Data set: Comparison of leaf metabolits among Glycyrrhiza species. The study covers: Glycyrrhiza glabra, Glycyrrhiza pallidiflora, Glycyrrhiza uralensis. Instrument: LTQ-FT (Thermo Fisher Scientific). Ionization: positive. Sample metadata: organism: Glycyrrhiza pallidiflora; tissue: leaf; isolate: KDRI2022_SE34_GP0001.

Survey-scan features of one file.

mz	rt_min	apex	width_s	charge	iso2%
377.042	29.78	3.4e4	13	-	-
621.216	29.78	2.0e4	10	-	-
579.171	29.80	8.0e4	10	1	-
410.202	29.80	4.5e4	10	-	-
616.260	29.80	2.0e4	11	-	-
477.233	29.83	2.2e4	10	-	-
494.260	29.85	6.4e4	13	1	-
498.161	29.85	2.9e4	11	-	-
499.215	29.87	5.9e4	14	1	-
459.223	29.87	2.7e4	10	-	-
725.188	29.87	2.4e4	20	1	-
350.217	29.87	2.3e4	8	-	-
600.229	29.87	2.2e4	14	-	-
492.208	29.90	2.0e4	13	-	-
235.181	29.92	9.9e4	6	-	-
465.103	29.92	3.3e4	8	-	-
477.233	29.94	3.7e4	11	1	-
417.118	29.94	2.6e4	8	-	-
355.164	29.94	2.1e4	11	1	-
713.156	29.94	1.9e4	10	-	-
355.173	29.97	1.0e5	7	1	-
413.214	29.97	2.2e4	13	-	-
451.217	29.99	7.5e4	6	-	-
609.256	29.99	4.2e4	176	-	-
374.144	29.99	3.1e4	6	-	-
591.171	30.01	4.9e4	8	1	-
379.039	30.01	3.3e4	44	1	-
473.200	30.04	8.4e4	10	1	-
549.161	30.04	8.0e4	9	1	-
413.215	30.04	3.5e4	6	-	-
408.260	30.04	2.9e4	9	-	-
687.417	30.04	2.5e4	11	-	-
468.244	30.06	5.9e4	10	-	-
452.221	30.06	2.0e4	9	-	-
475.218	30.09	6.8e4	13	-	-
308.001	30.09	6.4e4	15	-	-
599.174	30.09	6.0e4	9	1	-
374.145	30.09	5.5e4	12	-	-
635.314	30.09	4.4e4	9	-	-
379.100	30.09	4.4e4	11	-	-
565.155	30.09	3.2e4	12	-	-
364.197	30.09	2.4e4	9	-	-
453.176	30.11	3.2e4	8	-	-
271.188	30.11	2.9e4	33	-	-
775.209	30.11	1.9e4	7	-	-
492.228	30.17	6.6e4	12	1	-
497.183	30.17	3.9e4	12	1	-
966.456	30.17	3.8e4	8	-	-
562.163	30.17	3.4e4	7	2	-
971.411	30.17	3.2e4	8	1	-
298.112	30.17	1.9e4	8	-	-
1107.354	30.20	8.4e4	10	1	-
306.075	30.20	7.6e4	7	-	-
1085.372	30.20	7.2e4	10	1	18
377.042	30.20	5.2e4	33	-	-
345.571	30.20	4.9e4	8	-	-
203.722	30.20	3.6e4	11	-	-
1238.343	30.20	3.6e4	8	1	34
867.242	30.20	2.9e4	7	2	-
475.203	30.20	2.7e4	13	-	-
457.193	30.20	2.3e4	12	-	-
611.117	30.23	7.0e4	8	1	-
203.723	30.23	4.8e4	4	3	-
303.050	30.25	9.5e4	13	-	-
380.032	30.25	6.8e4	46	1	-
203.717	30.25	6.0e4	7	3	-
1221.276	30.25	3.7e4	12	1	-
203.716	30.25	2.5e4	8	3	-
465.103	30.28	9.1e4	15	1	-
308.001	30.28	6.4e4	14	-	-
303.044	30.28	2.9e4	14	-	-
316.572	30.28	2.6e4	6	-	-
1222.219	30.28	2.4e4	15	1	-
935.213	30.30	1.0e5	17	2	-
203.723	30.30	6.7e4	9	3	-
305.570	30.30	6.1e4	17	2	-
305.572	30.30	6.1e4	11	2	-
203.719	30.30	3.9e4	12	3	-
936.717	30.30	2.3e4	15	-	-
1025.315	30.30	2.1e4	13	1	-
203.717	30.33	6.4e4	10	3	-
1240.290	30.33	4.8e4	13	2	-
437.142	30.33	2.6e4	17	-	-
611.118	30.35	6.4e4	9	-	-
345.571	30.35	5.5e4	4	-	-
1221.217	30.35	3.5e4	15	-	-
316.564	30.35	3.5e4	12	-	-
1243.352	30.35	2.8e4	17	-	-
204.052	30.35	2.5e4	14	-	-
610.660	30.35	2.0e4	13	-	-
316.571	30.37	3.6e4	20	-	-
630.125	30.37	3.0e4	15	-	-
630.108	30.40	4.6e4	17	2	-
203.723	30.40	4.1e4	6	-	-
1219.437	30.40	2.5e4	12	1	-
316.564	30.42	3.6e4	6	-	-
495.184	30.42	2.2e4	11	-	-
695.114	30.42	2.1e4	9	-	-
346.073	30.42	1.9e4	9	-	-
309.998	30.47	4.6e4	9	1	-
